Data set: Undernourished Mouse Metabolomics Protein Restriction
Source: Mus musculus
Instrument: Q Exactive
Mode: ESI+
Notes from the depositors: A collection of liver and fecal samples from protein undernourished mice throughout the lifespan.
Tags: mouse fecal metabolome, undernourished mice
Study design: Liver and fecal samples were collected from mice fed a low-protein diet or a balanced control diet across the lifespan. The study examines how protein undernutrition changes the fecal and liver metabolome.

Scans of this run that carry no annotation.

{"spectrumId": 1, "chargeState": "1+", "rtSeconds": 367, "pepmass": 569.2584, "mass": [67.053,70.027,79.052,88.037,91.052,93.068,105.067,119.083,480.212,569.258], "intensity": [11,8,12,100,15,8,10,8,17,26]}

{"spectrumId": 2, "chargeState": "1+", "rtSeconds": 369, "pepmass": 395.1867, "mass": [107.047,174.087,201.134,229.128,259.103,271.138,273.116,288.139,289.147,395.185], "intensity": [51,8,8,69,6,7,12,16,100,90]}

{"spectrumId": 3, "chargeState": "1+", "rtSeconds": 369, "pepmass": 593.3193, "mass": [120.078,124.073,138.088,164.066,180.098,303.163,343.157,344.165,468.237,593.319], "intensity": [4,24,6,7,100,57,6,7,9,5]}

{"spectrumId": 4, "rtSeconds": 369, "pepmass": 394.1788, "mass": [213.097,229.128,258.094,259.101,272.109,273.116,287.132,288.140,321.153,394.178], "intensity": [8,14,8,7,10,18,8,34,18,100]}

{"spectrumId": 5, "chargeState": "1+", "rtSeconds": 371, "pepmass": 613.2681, "mass": [126.019,208.059,209.127,227.138,319.235,337.244,462.256,480.266,498.276,516.287], "intensity": [72,17,21,17,21,46,100,57,56,24]}

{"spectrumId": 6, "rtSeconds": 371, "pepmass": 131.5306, "mass": [69.068,78.997,86.094,88.002,97.007,106.012,115.961,116.969], "intensity": [4,4,100,80,45,3,15,5]}

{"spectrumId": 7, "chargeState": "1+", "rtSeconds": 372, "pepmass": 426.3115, "mass": [105.067,107.083,119.083,133.098,145.098,147.114,159.113,213.159,355.254,373.264], "intensity": [12,16,17,12,11,16,13,9,67,100]}

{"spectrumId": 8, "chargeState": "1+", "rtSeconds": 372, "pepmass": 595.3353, "mass": [96.078,120.078,124.073,138.088,180.098,181.101,303.163,305.177,345.171,470.252], "intensity": [2,4,11,6,100,3,28,5,2,4]}

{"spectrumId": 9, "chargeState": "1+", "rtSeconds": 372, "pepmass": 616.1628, "mass": [75.058,92.034,126.019,248.934,250.026,464.259,497.127,498.133,557.151,616.162], "intensity": [5,5,9,5,5,11,14,25,42,100]}

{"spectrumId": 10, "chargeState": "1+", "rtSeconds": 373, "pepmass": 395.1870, "mass": [79.052,107.047,134.057,152.067,229.128,271.138,273.116,288.140,289.147,395.186], "intensity": [7,58,7,7,66,7,13,15,100,86]}

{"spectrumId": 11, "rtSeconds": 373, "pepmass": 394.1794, "mass": [213.097,229.128,272.111,273.117,287.132,288.140,321.152,335.169,379.155,394.178], "intensity": [8,11,6,15,5,27,17,7,7,100]}

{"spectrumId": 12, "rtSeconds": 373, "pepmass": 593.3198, "mass": [120.078,124.073,136.073,138.088,164.067,180.098,303.163,343.157,344.164,468.238], "intensity": [4,19,4,6,5,100,52,8,8,8]}

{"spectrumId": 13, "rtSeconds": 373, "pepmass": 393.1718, "mass": [97.062,107.047,211.082,227.112,243.143,244.114,245.122,287.133,299.131,393.171], "intensity": [7,23,7,16,15,9,12,32,14,100]}

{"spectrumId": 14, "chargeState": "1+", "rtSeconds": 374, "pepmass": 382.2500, "mass": [93.068,107.047,149.093,165.087,203.102,226.976,276.084,283.162,301.173,319.182], "intensity": [7,6,11,72,18,5,6,16,40,100]}

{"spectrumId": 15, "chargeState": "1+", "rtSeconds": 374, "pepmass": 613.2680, "mass": [126.019,199.144,209.128,227.138,319.234,337.244,462.256,480.266,498.276,516.287], "intensity": [66,12,20,18,20,39,100,52,41,21]}

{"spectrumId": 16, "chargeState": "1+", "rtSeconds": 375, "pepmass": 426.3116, "mass": [81.068,95.083,105.067,107.083,119.083,145.098,159.113,213.159,355.254,373.264], "intensity": [7,8,8,8,7,11,7,8,100,50]}

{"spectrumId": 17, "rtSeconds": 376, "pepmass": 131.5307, "mass": [69.068,78.997,86.094,87.002,88.002,97.007,100.012,115.961,116.970], "intensity": [5,6,100,2,77,45,3,16,4]}

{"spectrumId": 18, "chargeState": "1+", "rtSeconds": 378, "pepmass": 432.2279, "mass": [69.032,93.068,105.067,111.042,121.062,129.052,167.110,188.105,267.116,387.170], "intensity": [11,8,100,4,24,3,3,3,3,5]}

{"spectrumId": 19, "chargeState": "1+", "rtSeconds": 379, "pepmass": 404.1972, "mass": [57.032,69.032,83.047,85.026,93.068,105.067,121.062,129.051,147.062,387.171], "intensity": [5,16,4,5,19,100,36,6,9,4]}

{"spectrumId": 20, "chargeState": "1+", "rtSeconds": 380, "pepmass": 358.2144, "mass": [57.069,133.098,165.124,175.108,221.111,239.122,249.178,267.190,277.173,295.183], "intensity": [100,7,6,7,11,27,13,13,19,37]}

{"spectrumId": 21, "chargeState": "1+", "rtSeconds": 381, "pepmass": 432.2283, "mass": [69.032,81.031,85.026,93.068,105.067,121.062,129.052,147.062,267.116,387.171], "intensity": [8,2,3,10,100,26,3,2,4,10]}

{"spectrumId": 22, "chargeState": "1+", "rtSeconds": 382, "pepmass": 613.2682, "mass": [126.019,208.059,209.128,227.138,319.234,337.245,462.256,480.267,498.276,516.287], "intensity": [62,15,17,18,20,37,100,66,50,23]}

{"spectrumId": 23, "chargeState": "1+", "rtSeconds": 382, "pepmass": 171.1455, "mass": [55.053,72.043,83.083,89.069,113.888,121.831,159.152,171.145], "intensity": [22,99,31,97,3,3,4,100]}

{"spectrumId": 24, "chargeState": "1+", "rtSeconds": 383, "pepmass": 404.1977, "mass": [69.032,83.047,85.026,93.068,105.067,111.041,121.062,129.052,147.062,267.116], "intensity": [12,4,4,18,100,6,34,5,5,6]}

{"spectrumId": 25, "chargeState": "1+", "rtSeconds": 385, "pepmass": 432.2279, "mass": [57.032,69.032,93.068,97.062,105.067,121.062,133.063,376.271,387.171,420.003], "intensity": [4,10,12,5,100,22,4,5,5,4]}

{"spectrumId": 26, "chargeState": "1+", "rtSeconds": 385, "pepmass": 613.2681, "mass": [126.019,208.058,209.127,227.138,319.234,337.244,462.256,480.266,498.276,516.286], "intensity": [65,12,17,15,20,37,100,53,40,21]}

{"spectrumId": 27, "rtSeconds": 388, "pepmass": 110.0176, "mass": [77.997,87.002,88.002,96.007], "intensity": [20,100,5,4]}

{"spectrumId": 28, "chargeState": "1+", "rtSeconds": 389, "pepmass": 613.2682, "mass": [126.019,159.113,209.128,227.137,319.235,337.245,462.256,480.267,498.277,516.286], "intensity": [63,14,16,14,21,34,100,62,47,19]}

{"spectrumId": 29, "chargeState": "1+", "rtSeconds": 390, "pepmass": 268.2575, "mass": [55.053,56.048,67.053,69.068,79.052,81.068,95.083,238.246,250.247,268.257], "intensity": [15,13,11,14,9,10,9,11,10,100]}

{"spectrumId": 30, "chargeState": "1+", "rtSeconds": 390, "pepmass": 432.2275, "mass": [69.032,85.027,93.068,105.067,119.083,121.062,133.062,134.065,357.920,387.171], "intensity": [11,7,11,100,13,30,40,12,5,5]}

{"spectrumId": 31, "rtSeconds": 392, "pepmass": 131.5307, "mass": [72.079,78.997,86.094,88.002,88.074,89.113,97.007,115.961,116.969], "intensity": [2,3,93,100,2,2,56,18,7]}

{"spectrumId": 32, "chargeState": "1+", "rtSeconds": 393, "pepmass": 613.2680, "mass": [126.019,209.127,213.158,227.138,319.234,337.244,462.256,480.266,498.276,516.287], "intensity": [66,22,15,14,18,38,100,52,50,17]}

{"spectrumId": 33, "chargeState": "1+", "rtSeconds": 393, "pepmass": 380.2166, "mass": [69.068,75.025,92.051,123.077,151.072,191.102,230.152,242.151,271.163,380.216], "intensity": [22,69,21,15,100,35,48,9,10,26]}

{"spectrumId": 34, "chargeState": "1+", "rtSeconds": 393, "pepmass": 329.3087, "mass": [57.069,67.053,71.084,81.068,85.099,95.083,98.982,174.988,268.257,329.308], "intensity": [9,3,7,3,5,4,29,3,100,25]}

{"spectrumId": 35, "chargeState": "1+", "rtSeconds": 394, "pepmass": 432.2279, "mass": [69.032,93.068,105.067,111.041,119.083,121.062,133.062,134.065,147.062,387.172], "intensity": [10,12,100,4,13,28,18,5,4,5]}

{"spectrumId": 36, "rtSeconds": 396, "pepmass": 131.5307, "mass": [69.068,78.997,86.094,88.002,89.113,97.007,115.961,116.969], "intensity": [6,7,99,100,3,51,16,5]}

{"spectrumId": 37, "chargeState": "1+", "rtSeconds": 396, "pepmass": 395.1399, "mass": [107.047,153.051,165.051,177.050,183.061,195.060,207.059,271.115,289.101,301.100], "intensity": [100,16,5,21,9,40,4,4,16,45]}

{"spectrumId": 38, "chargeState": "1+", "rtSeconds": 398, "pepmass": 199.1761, "mass": [72.043,74.095,76.020,83.084,100.073,128.949,139.120,158.150,176.880,199.176], "intensity": [6,100,5,10,32,8,5,8,6,37]}

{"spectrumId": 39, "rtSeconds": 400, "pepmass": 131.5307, "mass": [69.068,72.079,78.997,86.094,87.002,88.002,97.007,106.012,115.961,116.969], "intensity": [4,2,5,77,3,100,53,4,17,5]}

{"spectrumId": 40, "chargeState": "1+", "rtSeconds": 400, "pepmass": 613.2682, "mass": [126.019,208.059,209.127,227.138,319.234,337.244,462.256,480.266,498.277,516.285], "intensity": [58,14,19,14,17,32,100,51,41,15]}

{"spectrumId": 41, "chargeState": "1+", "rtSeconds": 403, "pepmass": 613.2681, "mass": [126.019,199.143,209.128,227.137,319.233,337.244,462.256,480.266,498.276,516.287], "intensity": [67,14,17,13,17,33,100,45,49,17]}

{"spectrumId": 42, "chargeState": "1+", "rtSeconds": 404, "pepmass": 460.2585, "mass": [69.032,91.052,107.083,119.083,129.052,135.077,281.132,415.201], "intensity": [5,3,15,100,2,20,4,8]}

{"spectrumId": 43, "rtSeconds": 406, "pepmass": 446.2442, "mass": [67.053,69.032,85.026,91.052,107.083,119.083,129.052,135.077,281.132,415.203], "intensity": [3,6,3,7,16,100,3,24,3,7]}

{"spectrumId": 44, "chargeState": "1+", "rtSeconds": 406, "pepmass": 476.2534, "mass": [69.032,85.027,105.067,107.083,119.083,133.062,135.077,279.115,281.131,297.127], "intensity": [9,5,4,13,100,83,23,8,6,18]}

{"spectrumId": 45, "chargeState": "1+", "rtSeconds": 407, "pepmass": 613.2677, "mass": [126.019,208.059,209.127,227.138,319.235,337.245,462.256,480.267,498.278,516.286], "intensity": [69,14,17,15,21,36,100,62,55,18]}

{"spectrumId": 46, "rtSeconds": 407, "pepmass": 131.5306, "mass": [69.068,78.997,86.094,87.002,88.002,97.007,106.012,111.018,115.961,116.969], "intensity": [4,6,87,4,100,49,3,3,22,6]}

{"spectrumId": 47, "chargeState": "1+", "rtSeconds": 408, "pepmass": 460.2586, "mass": [69.032,91.052,107.083,119.083,129.052,135.077,281.132,415.201], "intensity": [4,3,13,100,2,21,4,10]}

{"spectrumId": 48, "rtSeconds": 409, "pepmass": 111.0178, "mass": [55.053,58.072,70.064,83.058,87.002,88.002,89.000,93.042,97.007], "intensity": [3,2,11,3,4,100,4,5,45]}

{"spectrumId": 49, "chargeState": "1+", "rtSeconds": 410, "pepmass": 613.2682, "mass": [126.019,159.113,209.127,227.137,319.234,337.244,462.256,480.266,498.277,516.283], "intensity": [67,18,18,19,19,43,100,64,50,25]}

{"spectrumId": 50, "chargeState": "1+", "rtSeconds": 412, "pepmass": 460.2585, "mass": [69.032,83.047,91.052,107.083,119.083,129.051,135.077,281.133,415.202], "intensity": [5,2,4,14,100,2,23,5,5]}

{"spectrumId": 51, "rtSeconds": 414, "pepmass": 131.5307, "mass": [69.068,78.997,86.094,88.002,89.113,97.007,106.012,115.962,116.969], "intensity": [5,4,82,100,3,52,3,15,6]}

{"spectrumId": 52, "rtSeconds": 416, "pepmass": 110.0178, "mass": [66.964,69.043,77.997,87.002,88.002,96.007], "intensity": [2,3,21,100,4,7]}

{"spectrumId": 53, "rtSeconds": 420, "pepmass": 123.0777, "mass": [54.033,67.053,79.016,81.043,81.068,82.051,83.058,123.078], "intensity": [2,3,2,3,2,7,2,100]}

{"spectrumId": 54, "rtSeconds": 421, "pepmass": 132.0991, "mass": [78.997,86.094,88.002,89.000,97.007,98.005,115.961,116.969,117.957,118.965], "intensity": [7,96,100,69,56,35,19,5,11,3]}

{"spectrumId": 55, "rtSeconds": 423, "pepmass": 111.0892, "mass": [68.048,69.043,70.064,71.071,88.002,89.000,93.042,97.007,98.005,111.089], "intensity": [2,2,23,2,41,7,2,30,3,100]}

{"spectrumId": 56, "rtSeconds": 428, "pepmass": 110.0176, "mass": [54.033,68.048,69.043,70.019,72.935,77.997,83.058,87.002,96.007], "intensity": [2,4,16,2,2,19,2,100,8]}

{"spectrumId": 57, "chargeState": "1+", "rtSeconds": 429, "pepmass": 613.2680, "mass": [126.019,159.114,209.128,227.137,319.235,337.244,462.257,480.266,498.276,516.285], "intensity": [53,14,24,16,17,31,100,48,55,18]}

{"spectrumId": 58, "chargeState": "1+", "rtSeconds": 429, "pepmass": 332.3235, "mass": [58.064,91.052,203.123,240.263,259.183,332.323], "intensity": [30,79,2,20,2,100]}

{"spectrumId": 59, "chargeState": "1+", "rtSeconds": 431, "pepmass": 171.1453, "mass": [55.004,55.053,72.043,72.079,83.083,89.069,135.177,148.974,171.145], "intensity": [2,18,93,2,24,94,3,3,100]}

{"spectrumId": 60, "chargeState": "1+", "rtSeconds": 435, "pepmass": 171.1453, "mass": [55.053,72.043,83.084,89.069,97.977,113.105,171.145], "intensity": [21,89,28,92,2,4,100]}

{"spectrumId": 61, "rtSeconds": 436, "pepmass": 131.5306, "mass": [69.068,72.079,78.997,86.094,88.002,88.110,89.113,97.007,115.961,116.969], "intensity": [6,3,8,98,100,3,3,58,17,5]}

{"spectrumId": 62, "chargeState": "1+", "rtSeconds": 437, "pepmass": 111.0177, "mass": [58.051,68.048,69.043,70.064,83.058,87.002,88.002,93.042,94.063,97.007], "intensity": [5,7,4,92,9,5,100,4,10,57]}

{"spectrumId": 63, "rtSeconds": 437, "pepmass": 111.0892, "mass": [70.063,78.997,83.059,87.002,88.002,89.000,94.063,97.007,98.005,111.089], "intensity": [23,2,4,3,46,4,2,32,3,100]}

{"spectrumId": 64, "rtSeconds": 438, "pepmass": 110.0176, "mass": [68.048,69.043,77.997,83.059,87.002,93.042,96.007,97.007], "intensity": [5,12,15,3,100,2,6,2]}

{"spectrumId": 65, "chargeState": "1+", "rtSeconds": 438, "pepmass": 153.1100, "mass": [88.002,89.000,98.005,110.069,111.077,111.089,112.085,117.957,135.967,153.110], "intensity": [30,100,52,18,18,15,38,15,11,47]}

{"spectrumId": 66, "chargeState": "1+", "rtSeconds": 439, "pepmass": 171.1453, "mass": [55.053,72.043,83.084,89.069,171.145], "intensity": [21,84,26,81,100]}

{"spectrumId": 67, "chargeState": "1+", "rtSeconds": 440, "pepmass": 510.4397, "mass": [67.053,69.068,81.068,149.093,174.099,175.107,189.123,203.138,411.353,508.127], "intensity": [5,6,6,100,5,9,92,6,35,5]}

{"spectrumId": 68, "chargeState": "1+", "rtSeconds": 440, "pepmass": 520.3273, "mass": [60.080,86.094,124.997,184.069,520.329], "intensity": [6,23,17,100,6]}

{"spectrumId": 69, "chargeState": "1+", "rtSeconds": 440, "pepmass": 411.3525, "mass": [69.068,93.068,95.083,121.099,149.093,174.099,175.107,189.123,203.138,411.351], "intensity": [6,5,5,5,100,12,16,84,9,14]}

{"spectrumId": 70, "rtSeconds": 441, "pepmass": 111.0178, "mass": [57.934,69.043,70.063,78.997,87.002,88.002,93.043,97.007,100.009,106.012], "intensity": [3,4,14,2,7,100,4,70,3,4]}

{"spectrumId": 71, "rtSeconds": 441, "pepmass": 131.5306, "mass": [69.068,78.997,86.094,87.002,88.002,97.007,115.961,116.969], "intensity": [4,6,64,3,100,44,16,6]}

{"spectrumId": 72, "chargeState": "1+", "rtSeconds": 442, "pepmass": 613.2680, "mass": [126.019,199.143,209.127,213.160,227.137,319.235,337.244,462.257,480.266,498.278], "intensity": [48,13,16,13,14,17,31,100,44,33]}

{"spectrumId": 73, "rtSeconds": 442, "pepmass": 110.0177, "mass": [72.935,77.997,87.002,88.002,96.007], "intensity": [3,19,100,2,8]}

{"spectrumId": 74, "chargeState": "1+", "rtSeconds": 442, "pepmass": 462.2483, "mass": [57.069,85.099,95.083,120.964,164.186,194.998,299.251,401.196,419.206,462.247], "intensity": [12,7,5,11,5,10,23,22,100,52]}

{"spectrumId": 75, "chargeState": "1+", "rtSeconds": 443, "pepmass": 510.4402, "mass": [69.068,149.093,175.108,189.123,203.138,206.991,294.189,356.276,411.352,429.361], "intensity": [6,86,8,100,10,5,6,5,38,11]}

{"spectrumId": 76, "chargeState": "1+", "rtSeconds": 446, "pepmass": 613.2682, "mass": [105.067,126.019,199.144,209.127,319.235,337.245,462.256,480.265,498.275,516.286], "intensity": [14,59,16,17,20,42,100,53,46,18]}

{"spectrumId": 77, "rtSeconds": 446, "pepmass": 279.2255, "mass": [67.053,81.068,95.083,109.099,123.114,149.020,173.048,201.042,219.052,279.226], "intensity": [56,57,50,18,8,84,17,76,100,19]}

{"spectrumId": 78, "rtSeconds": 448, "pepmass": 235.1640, "mass": [57.069,58.064,86.094,179.103,235.165], "intensity": [17,4,100,8,32]}

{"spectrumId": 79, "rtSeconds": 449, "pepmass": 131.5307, "mass": [69.068,78.997,86.094,87.002,88.002,97.007,115.962,116.969], "intensity": [4,6,73,3,100,50,18,5]}

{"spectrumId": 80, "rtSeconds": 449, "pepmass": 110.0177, "mass": [77.997,87.002,96.007], "intensity": [20,100,10]}

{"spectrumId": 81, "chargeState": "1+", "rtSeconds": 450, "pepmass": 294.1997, "mass": [57.069,137.057,147.043,161.092,165.051,175.108,179.102,203.102,221.112,277.172], "intensity": [43,4,3,49,18,9,14,33,100,7]}

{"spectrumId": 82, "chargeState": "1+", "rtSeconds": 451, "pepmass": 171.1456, "mass": [55.053,72.043,83.084,89.069,171.145], "intensity": [22,96,31,97,100]}

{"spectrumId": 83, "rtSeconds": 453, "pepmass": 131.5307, "mass": [69.068,72.079,78.997,86.094,87.002,88.002,97.007,106.012,115.961,116.969], "intensity": [3,2,5,72,8,100,56,3,15,6]}

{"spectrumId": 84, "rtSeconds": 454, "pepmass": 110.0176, "mass": [77.997,87.002,88.002,96.007], "intensity": [19,100,3,6]}

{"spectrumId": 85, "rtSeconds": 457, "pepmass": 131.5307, "mass": [69.068,78.997,86.094,87.002,88.002,97.007,106.013,113.961,115.961,116.969], "intensity": [5,6,91,7,100,54,3,2,18,6]}

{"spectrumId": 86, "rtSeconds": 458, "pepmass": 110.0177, "mass": [72.935,77.997,87.002,88.002,96.007], "intensity": [3,20,100,2,9]}

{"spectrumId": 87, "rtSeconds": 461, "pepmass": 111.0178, "mass": [69.043,70.064,87.002,88.002,89.000,93.043,97.007], "intensity": [4,25,8,100,4,5,57]}

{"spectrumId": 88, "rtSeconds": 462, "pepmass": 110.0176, "mass": [77.997,87.002,96.007], "intensity": [16,100,6]}

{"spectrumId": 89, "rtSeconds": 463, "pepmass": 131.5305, "mass": [69.068,78.997,86.094,87.002,88.002,89.113,97.007,113.961,115.961,116.969], "intensity": [3,4,61,5,100,3,54,2,17,5]}

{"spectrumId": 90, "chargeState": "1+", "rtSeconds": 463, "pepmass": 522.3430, "mass": [60.079,86.094,98.982,124.997,184.069,522.342], "intensity": [5,27,3,19,100,5]}

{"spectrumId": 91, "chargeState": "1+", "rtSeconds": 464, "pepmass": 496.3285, "mass": [57.069,60.080,71.071,71.084,86.094,104.105,124.997,184.069,478.317,496.328], "intensity": [3,15,5,3,50,100,29,91,8,49]}

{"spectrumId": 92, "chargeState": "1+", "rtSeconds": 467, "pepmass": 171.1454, "mass": [55.053,72.043,83.083,89.069,171.145], "intensity": [17,100,27,80,88]}

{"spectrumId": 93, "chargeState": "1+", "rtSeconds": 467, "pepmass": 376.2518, "mass": [122.070,123.078,150.064,151.072,152.080,187.107,191.102,330.247,358.240,376.252], "intensity": [7,11,20,100,6,7,15,6,12,78]}

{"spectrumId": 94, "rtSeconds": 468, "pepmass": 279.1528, "mass": [57.069,121.026,149.020,173.048,201.042,219.052], "intensity": [10,4,100,2,11,18]}

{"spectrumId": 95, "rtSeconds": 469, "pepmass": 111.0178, "mass": [55.053,70.063,83.058,87.002,88.002,93.043,97.007], "intensity": [4,36,13,6,100,10,61]}

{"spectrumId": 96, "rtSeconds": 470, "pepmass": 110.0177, "mass": [72.935,74.996,77.997,87.002,96.007], "intensity": [3,2,18,100,7]}

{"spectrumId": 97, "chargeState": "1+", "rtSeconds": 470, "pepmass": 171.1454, "mass": [55.053,72.043,83.084,85.879,89.069,171.145], "intensity": [20,100,30,2,91,99]}

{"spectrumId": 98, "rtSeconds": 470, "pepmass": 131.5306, "mass": [69.068,78.997,86.094,87.002,88.002,88.110,89.113,97.007,115.961,116.969], "intensity": [3,6,75,4,100,3,4,51,17,7]}

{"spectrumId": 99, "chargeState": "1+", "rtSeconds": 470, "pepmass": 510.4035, "mass": [81.068,95.084,109.098,149.093,151.072,177.087,191.102,205.117,411.357,429.324], "intensity": [11,7,6,100,32,6,27,12,28,31]}

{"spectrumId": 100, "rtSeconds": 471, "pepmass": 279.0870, "mass": [57.069,121.026,149.020,201.042,205.081,219.052,279.087], "intensity": [4,3,100,7,3,12,31]}
